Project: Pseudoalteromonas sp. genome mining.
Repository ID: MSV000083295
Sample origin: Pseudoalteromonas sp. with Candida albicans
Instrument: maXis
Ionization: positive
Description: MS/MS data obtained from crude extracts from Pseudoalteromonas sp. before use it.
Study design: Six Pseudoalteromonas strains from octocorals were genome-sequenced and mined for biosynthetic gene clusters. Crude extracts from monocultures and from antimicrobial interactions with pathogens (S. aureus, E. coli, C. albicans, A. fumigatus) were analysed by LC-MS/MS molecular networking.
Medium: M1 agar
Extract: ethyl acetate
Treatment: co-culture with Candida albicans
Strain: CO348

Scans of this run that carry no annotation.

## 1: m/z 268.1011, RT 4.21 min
strong (>30%): 136.059
medium (5-30%): 117.956 130.044 130.983 137.061 141.063 144.990 158.890 158.986 165.124 167.001 177.986 184.905 187.028 204.113 213.015 222.956 223.881 224.121 232.901 236.935 246.979 249.146 252.928 262.921
weak (<5%): 113.962 122.105 148.994 183.897 185.010 195.007 213.974 214.950 216.936 258.949 258.971

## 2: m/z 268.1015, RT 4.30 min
strong (>30%): 136.059
medium (5-30%): 102.970 115.953 123.075 130.989 137.063 158.977 166.931 176.985 177.910 195.002 202.894 202.922 204.984 214.944 222.956 224.960 234.918 240.964 243.942
weak (<5%): 190.131 192.968 258.974

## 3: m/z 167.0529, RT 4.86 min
strong (>30%): 133.011 149.041 151.022 167.053
medium (5-30%): 98.971 102.949 109.064 115.005 116.966 134.011 135.012 138.070 152.025 153.019

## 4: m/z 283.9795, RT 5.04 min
strong (>30%): 206.921 222.952 234.917 240.963 252.926
medium (5-30%): 130.925 156.998 160.908 162.910 170.882 183.934 190.927 192.956 204.940 224.934 227.883 228.882 232.951 236.926 238.910 242.940 242.971 244.968 248.999 250.951 253.925 254.943 258.970 259.979 260.946 262.930 263.898 266.874 266.906 267.906 268.960

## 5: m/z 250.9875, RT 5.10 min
strong (>30%): 194.939 204.936
medium (5-30%): 114.912 132.935 133.104 136.061 146.920 149.905 166.949 167.082 176.925 177.923 180.905 182.907 184.953 185.929 192.939 195.936 196.936 198.933 203.056 205.933 210.953 212.948 213.948 214.929 218.946 220.911 231.986 249.110

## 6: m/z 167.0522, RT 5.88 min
strong (>30%): 133.011 151.023
medium (5-30%): 104.944 115.002 123.048 132.958 134.014 135.011 136.960 139.122 150.974 152.024 153.024

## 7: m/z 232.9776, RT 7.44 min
strong (>30%): 130.921 166.943 184.952 194.940
medium (5-30%): 116.975 130.959 131.956 132.938 148.937 148.975 149.902 158.079 158.931 159.930 164.966 165.898 167.919 167.943 168.930 174.950 176.923 180.923 181.925 183.913 185.927 186.929 189.953 192.907 192.955 198.924 202.962 203.939 204.931 210.970 212.947 214.929

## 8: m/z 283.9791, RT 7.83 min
strong (>30%): 150.073 204.939 222.953 240.962 242.944 252.925 258.976
medium (5-30%): 110.071 137.043 151.080 152.057 166.941 174.904 182.913 186.932 190.927 194.937 202.921 205.937 206.922 224.931 232.948 234.921 235.920 236.931 237.936 238.922 243.957 244.914 250.947 253.928 254.928 260.952 262.928 266.906 268.961

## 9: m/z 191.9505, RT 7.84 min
strong (>30%): 133.011 151.023 169.034
medium (5-30%): 105.069 107.900 115.007 121.064 125.071 130.059 130.923 134.015 134.914 134.990 135.012 135.044 136.110 138.908 142.926 149.041 149.071 150.047 152.023 152.996 153.095 156.998 158.920 166.940 167.054 168.923 170.038 171.013 172.969 184.929 184.951 188.926

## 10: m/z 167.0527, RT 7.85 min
strong (>30%): 133.013 151.021
medium (5-30%): 115.002 134.010 149.042 152.024 153.020
weak (<5%): 97.075 104.976 114.950 115.954 118.995 119.028 120.040 120.076 126.951 127.877 135.004 136.961 148.952 150.045

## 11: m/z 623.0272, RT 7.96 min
strong (>30%): 477.990 540.006 558.018 623.033
medium (5-30%): 289.942 329.955 331.953 351.959 393.969 413.975 415.971 455.988 457.980 475.993 541.004
weak (<5%): 125.990 269.935 290.926 291.938 333.948 353.956 371.967 395.966 478.986

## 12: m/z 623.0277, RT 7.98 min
strong (>30%): 477.990 540.006 558.015 623.031
medium (5-30%): 269.934 289.941 290.926 331.951 351.960 393.968 413.976 415.971 455.986 457.982 475.994 541.010
weak (<5%): 125.988 274.931 311.947 333.946 352.947 353.954 373.963 478.994

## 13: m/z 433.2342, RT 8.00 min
strong (>30%): 387.193 388.182 433.240
medium (5-30%): 103.124 112.075 120.045 121.098 133.955 137.095 145.018 161.094 165.113 183.096 194.122 207.041 215.064 216.056 221.166 222.146 225.171 249.026 249.160 250.135 250.164 260.095 267.171 272.066 313.390 318.931 384.924 388.878 389.184
weak (<5%): 136.066 137.064 205.001 268.154

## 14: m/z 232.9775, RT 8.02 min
strong (>30%): 132.936 166.944 184.955 194.941
medium (5-30%): 107.049 109.099 111.061 130.922 130.965 133.939 146.944 148.933 149.900 151.947 158.933 160.924 160.944 165.940 167.934 168.918 168.958 176.928 177.908 178.921 180.923 182.918 185.928 186.931 202.962 203.055 203.935 204.949 206.941 208.913 212.949 217.078

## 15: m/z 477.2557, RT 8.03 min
strong (>30%): 294.173 432.203 433.205
medium (5-30%): 161.060 177.088 248.159 266.134 266.166 312.185 386.187 414.190 415.192 418.190 431.175 434.205 475.238
weak (<5%): 145.107 148.074 162.125 173.093 203.104 207.090 211.066 259.074 284.091 310.137 310.366 314.988 326.880 339.232 341.306 349.827 417.193 430.139 430.187 432.285

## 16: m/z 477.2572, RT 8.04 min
strong (>30%): 294.168 432.201 477.259
medium (5-30%): 189.089 191.103 248.167 266.176 276.156 295.176 339.220 386.194 414.192 433.205 434.209
weak (<5%): 149.097 171.009 173.093 197.981 201.093 224.100 237.104 237.129 267.183 274.143 292.148 293.964 313.187 328.841 340.233 351.899 388.232 397.050 397.752 418.896 431.178 475.242

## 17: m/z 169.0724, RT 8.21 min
strong (>30%): 169.074
medium (5-30%): 115.051 133.010 142.062 143.070 151.021 152.021 153.018
weak (<5%): 98.974 104.985 110.060 114.997 116.057 121.989 124.083 125.103 134.007 134.985 135.007 136.926 142.100 149.042 155.025

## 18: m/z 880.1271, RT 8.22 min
strong (>30%): 259.115 644.016
medium (5-30%): 136.055 171.974 255.978 260.111 264.131 320.059 340.867 543.783 548.370 557.458 574.718 580.330 585.928 596.928 608.264 617.827 622.032 623.013 632.086 645.000 645.055 656.993 663.993 671.356 671.902 694.744 699.443 709.929 727.936 747.672 765.972 791.491 853.753 878.473

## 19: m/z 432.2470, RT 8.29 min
strong (>30%): 137.070 182.124 221.162 249.157 387.195
medium (5-30%): 109.040 125.065 126.073 136.058 138.070 145.080 158.103 161.008 164.102 171.015 183.132 222.160 241.032 245.128 250.163 253.122 261.138 266.227 267.169 285.152 294.212 295.219 297.107 302.176 312.222 317.908 327.134 328.059 387.147 388.177 407.118

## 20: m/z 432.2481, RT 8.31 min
strong (>30%): 137.069 182.126
medium (5-30%): 97.042 97.103 103.120 109.078 120.078 123.011 125.068 136.061 138.070 164.111 179.075 182.011 183.131 192.014 202.959 211.140 212.897 221.163 229.039 234.119 235.878 239.047 240.065 249.156 249.848 267.168 294.208 295.905 309.993 319.387 373.158 387.193 388.194 389.187

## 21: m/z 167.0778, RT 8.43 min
strong (>30%): 121.075 122.079 133.013 151.023
medium (5-30%): 107.059 108.065 113.961 114.950 115.004 116.006 123.037 134.010 135.009 138.959 149.043 149.068 152.023 156.992 167.078
weak (<5%): 95.060 116.960 120.071 134.049 134.977 151.119 153.008

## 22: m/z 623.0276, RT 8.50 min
strong (>30%): 477.988 540.005 558.014 623.031
medium (5-30%): 289.943 331.953 333.949 351.958 353.954 393.969 413.975 415.970 455.987 457.981 475.992 541.010
weak (<5%): 125.991 269.933 274.932 287.945 291.934 309.951 329.960 373.963 395.963 478.984 559.019

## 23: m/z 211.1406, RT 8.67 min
strong (>30%): 114.089 138.127 154.071 183.147 211.145
medium (5-30%): 95.056 96.044 97.064 98.057 112.025 122.079 123.082 127.086 131.927 137.069 153.065 153.136 155.074 155.161 156.164 166.943 167.095 167.919 168.058 168.960 181.125 183.119 184.005 185.167 190.944 192.098 193.132 194.118 195.123 196.126 200.027

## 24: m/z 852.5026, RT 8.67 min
strong (>30%): 850.496 852.514
medium (5-30%): 644.008
weak (<5%): 189.103 196.061 227.129 229.054 233.114 341.863 357.816 366.060 369.079 385.039 404.085 436.033 439.917 445.504 449.270 453.003 456.090 461.947 469.301 518.794 521.254 552.947 587.955 621.526 622.025 633.229 639.804 644.361 645.013 674.917 687.763 743.888 850.125

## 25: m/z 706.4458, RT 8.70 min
strong (>30%): 706.452
medium (5-30%): 704.438
weak (<5%): 442.136 496.062 504.217 518.081 547.264 602.016 603.879 622.023 623.188 644.014

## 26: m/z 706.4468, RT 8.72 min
strong (>30%): 706.451
medium (5-30%): 704.435
weak (<5%): 352.019 427.041 433.720 622.026 644.028

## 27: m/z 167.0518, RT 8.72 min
strong (>30%): 133.012 151.022
medium (5-30%): 104.978 115.003 134.011 149.046 150.044 152.026 153.029 153.053
weak (<5%): 103.964 116.946 128.966 130.989 132.956 135.008 141.055 148.037 150.973 153.002 164.076 167.053

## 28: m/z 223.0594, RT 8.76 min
strong (>30%): 190.996 207.032 209.011
medium (5-30%): 96.044 101.005 102.942 107.047 117.019 120.056 128.011 130.946 132.091 136.068 151.023 153.144 155.968 166.119 170.972 179.067 181.052 192.004 196.970 202.954 204.957 206.978 208.030 210.008 210.052 215.037

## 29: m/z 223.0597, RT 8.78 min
strong (>30%): 190.997 191.996 207.031 209.013 210.007
medium (5-30%): 96.939 103.057 104.979 111.049 113.937 115.957 130.060 132.959 136.057 140.917 147.007 147.081 150.113 157.990 179.066 184.956 195.127 207.100 207.140 208.984 211.011 211.992 214.982

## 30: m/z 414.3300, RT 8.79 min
strong (>30%): 136.059 146.072 194.147 211.143 275.137 328.086
medium (5-30%): 112.070 124.985 126.124 132.101 149.090 170.043 181.039 182.984 195.150 197.115 220.069 221.045 223.005 225.013 241.074 241.164 254.995 260.973 263.080 274.080 275.010 279.075 283.123 311.062 325.095 332.804 338.129 342.077 343.172 368.142

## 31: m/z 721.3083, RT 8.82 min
strong (>30%): 301.042 319.050 321.048 511.174 513.176
medium (5-30%): 136.061 211.140 245.127 262.978 279.962 281.103 283.058 300.039 301.794 303.037 305.045 311.893 317.054 317.076 318.052 319.124 320.049 335.113 336.064 337.064 338.064 396.290 445.198 469.045 478.501 509.186 512.186 527.607 528.180 556.953 622.018

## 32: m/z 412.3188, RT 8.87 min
strong (>30%): 211.141 412.320
medium (5-30%): 130.063 136.063 138.099 156.031 173.026 183.113 184.122 184.149 201.042 202.082 203.064 210.127 213.144 220.100 233.067 242.999 245.991 251.972 251.999 252.871 285.106 290.115 295.347 301.097 312.926 313.105 321.205 335.099 349.193 350.213 365.043 377.916 410.290 410.327

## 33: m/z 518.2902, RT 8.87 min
strong (>30%): 211.142 386.255 493.212
medium (5-30%): 120.080 166.990 187.009 193.132 265.061 266.078 267.082 268.075 281.061 285.085 305.126 307.151 310.113 311.068 311.135 328.081 329.077 331.885 387.259 415.074 475.206
weak (<5%): 136.072 141.991 169.004 181.136 279.063 283.032 284.085 298.051 300.079 388.257 491.192 492.217

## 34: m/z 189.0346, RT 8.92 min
strong (>30%): 133.012 151.022 169.033
medium (5-30%): 97.969 103.954 107.054 113.071 115.001 115.052 116.985 118.968 121.967 133.062 134.011 135.992 136.011 149.040 150.958 152.024 152.970 153.022 157.018 162.033 166.135 166.944 167.057 168.055 170.035 171.109 180.919 187.076

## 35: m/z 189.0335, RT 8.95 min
strong (>30%): 133.011 151.023 169.033
medium (5-30%): 116.045 125.068 128.057 130.925 130.961 134.010 136.027 149.041 167.055 169.981 170.031 187.084
weak (<5%): 100.067 107.058 113.959 135.939 146.054 148.950 150.034 152.030 156.995 157.994 160.942 162.099 168.061 171.012 173.040

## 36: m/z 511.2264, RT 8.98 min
strong (>30%): 267.109
medium (5-30%): 178.995 257.033 265.110 265.138 268.116 279.170 299.049 301.072 317.047 453.178
weak (<5%): 137.066 147.045 147.112 184.955 197.099 198.143 218.026 220.970 239.004 245.040 247.151 258.044 269.115 302.061 303.102 326.148 361.064 387.015 423.231 437.846 440.682 442.670 447.087 450.069 464.111

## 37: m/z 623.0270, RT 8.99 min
strong (>30%): 477.989 540.006 623.031
medium (5-30%): 289.942 290.926 331.950 333.949 351.958 393.969 413.975 415.972 455.987 457.986 475.993 541.009 558.016
weak (<5%): 125.992 248.977 269.933 287.948 352.942 353.954 373.966 478.989 559.012

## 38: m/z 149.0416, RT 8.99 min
strong (>30%): 115.001 133.012
medium (5-30%): 102.952 106.018 109.051 116.996 119.048 120.977 121.010 128.055 130.061 131.033 133.985 134.013 135.017

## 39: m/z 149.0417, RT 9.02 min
strong (>30%): 133.012
medium (5-30%): 102.965 103.971 104.981 114.962 115.000 120.975 134.019 136.095 137.000

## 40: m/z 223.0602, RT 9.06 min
strong (>30%): 190.997 207.031 209.010
medium (5-30%): 117.015 124.050 135.041 137.099 149.109 151.084 162.026 164.981 180.977 189.022 190.026 191.029 191.999 193.001 193.983 208.031 210.016 211.004
weak (<5%): 108.950 122.060 137.013 137.961 162.964 164.905 165.020 167.988 173.925 178.955 186.984 188.979 189.987 193.092 209.953
